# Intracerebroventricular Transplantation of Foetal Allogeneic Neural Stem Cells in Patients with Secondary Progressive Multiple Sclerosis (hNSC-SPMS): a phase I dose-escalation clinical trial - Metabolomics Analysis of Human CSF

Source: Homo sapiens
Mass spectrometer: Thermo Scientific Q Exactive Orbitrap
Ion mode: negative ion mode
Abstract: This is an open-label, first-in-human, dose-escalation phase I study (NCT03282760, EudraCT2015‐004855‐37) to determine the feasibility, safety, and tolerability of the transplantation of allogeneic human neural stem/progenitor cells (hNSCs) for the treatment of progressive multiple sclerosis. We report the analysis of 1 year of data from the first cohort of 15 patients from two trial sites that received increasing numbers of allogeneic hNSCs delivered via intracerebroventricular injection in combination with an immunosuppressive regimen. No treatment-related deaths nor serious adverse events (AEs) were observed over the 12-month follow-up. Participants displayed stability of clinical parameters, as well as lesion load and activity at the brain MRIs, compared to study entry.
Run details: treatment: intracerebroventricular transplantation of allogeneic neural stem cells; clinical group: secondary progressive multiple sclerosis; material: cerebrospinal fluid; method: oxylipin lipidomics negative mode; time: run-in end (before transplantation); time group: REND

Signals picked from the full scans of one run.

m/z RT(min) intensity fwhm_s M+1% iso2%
185.043 1.09 4.0e5 4 6 -
175.014 1.09 3.9e5 3 - -
129.055 1.24 1.2e6 11 7 -
113.071 1.48 3.5e5 148 - -
178.098 1.85 5.1e5 63 10 -
120.056 1.85 3.4e5 69 8 -
116.927 1.88 2.5e6 172 - -
309.964 2.15 5.6e5 6 - -
384.001 2.16 1.9e6 3 24 14
409.980 2.16 9.3e5 4 19 6
223.028 2.26 2.4e7 3 - -
224.027 2.26 3.3e6 3 9 7
225.025 2.26 2.5e6 3 2 3
241.039 2.26 1.5e6 3 - -
225.007 2.26 1.4e6 3 - -
261.098 2.32 9.2e6 3 8 7
307.104 2.32 1.3e6 3 10 6
299.027 2.34 4.9e5 3 - -
421.187 2.40 1.8e6 4 23 4
223.028 2.42 2.7e7 3 - -
224.027 2.42 3.7e6 3 10 7
225.025 2.42 2.8e6 3 2 3
225.007 2.42 1.7e6 3 - -
241.039 2.42 1.5e6 3 - -
535.997 2.42 4.3e5 2 41 24
299.027 2.43 8.2e5 3 - -
323.034 2.44 1.1e6 2 13 5
299.027 2.53 6.0e5 3 - -
150.988 2.65 5.8e5 2 - -
241.039 2.66 1.8e6 2 - -
242.176 2.81 9.6e5 4 13 -
299.027 2.85 9.4e5 3 - -
307.040 2.95 4.2e6 2 14 4
301.006 3.03 4.5e5 2 - -
213.149 3.04 4.1e5 8 13 -
298.047 3.10 5.9e5 2 - -
297.047 3.11 3.2e6 2 - -
299.044 3.11 4.3e5 2 - -
223.134 3.20 3.4e5 2 13 -
373.045 3.26 4.2e5 6 28 16
299.027 3.27 3.9e5 6 - -
297.047 3.28 1.8e7 2 22 14
315.058 3.28 1.1e6 3 - -
351.035 3.28 7.2e5 2 23 45
291.016 3.28 6.1e5 2 - -
317.037 3.28 1.2e7 2 21 14
363.043 3.28 3.7e6 2 21 11
353.014 3.28 1.1e6 2 22 46
226.987 3.28 6.2e5 2 - -
244.997 3.28 4.2e5 2 - -
407.069 3.28 3.6e5 2 22 12
222.678 3.39 2.1e6 3 22 14
238.671 3.39 9.7e5 3 - -
483.998 3.39 7.6e5 6 - -
189.007 3.39 4.4e5 83 - -
223.677 3.39 3.3e5 3 - -
223.376 3.39 3.7e6 3 14 9
222.682 3.39 3.3e6 1 - -
239.445 3.39 1.6e6 3 14 -
238.676 3.39 1.5e6 1 - -
534.035 3.39 4.6e5 4 38 -
223.028 3.40 6.7e8 3 - -
224.028 3.40 1.0e8 3 8 6
225.025 3.40 6.9e7 3 2 3
240.059 3.40 4.3e7 3 11 6
223.379 3.40 1.1e6 3 - -
533.038 3.40 8.0e5 4 - -
341.983 3.40 6.1e5 5 29 -
329.030 3.40 4.5e5 6 - -
373.045 3.40 4.1e5 3 24 30
315.075 3.40 4.0e5 5 - -
275.036 3.40 3.9e5 3 - -
100.932 3.40 3.9e5 46 - -
307.035 3.40 3.7e5 5 - -
239.059 3.40 3.2e8 3 - -
241.056 3.40 3.4e7 3 3 4
297.047 3.40 1.6e7 2 - -
298.046 3.40 2.6e6 3 8 9
462.117 3.40 1.2e6 210 - -
285.065 3.40 8.4e5 3 - -
315.058 3.40 7.6e5 2 - -
299.027 3.40 4.9e5 3 - -
149.008 3.41 2.4e6 4 5 8
299.044 3.41 2.3e6 3 10 -
174.955 3.41 1.0e6 114 - -
355.029 3.41 4.0e5 5 - -
532.038 3.41 1.7e6 4 - -
223.373 3.41 1.2e6 2 - -
283.086 3.41 8.7e5 4 - -
338.984 3.41 3.9e5 6 - -
206.996 3.41 3.8e5 2 - -
383.982 3.44 5.0e5 6 20 -
447.134 3.58 2.1e6 2 22 3
227.004 3.58 3.4e5 4 - -
225.007 3.59 3.4e6 4 - -
226.006 3.59 4.6e5 4 10 8
373.045 3.63 5.0e5 3 27 17
445.296 3.63 3.5e5 3 28 -
285.065 3.66 5.0e5 3 - -
511.234 3.71 5.0e5 5 32 6
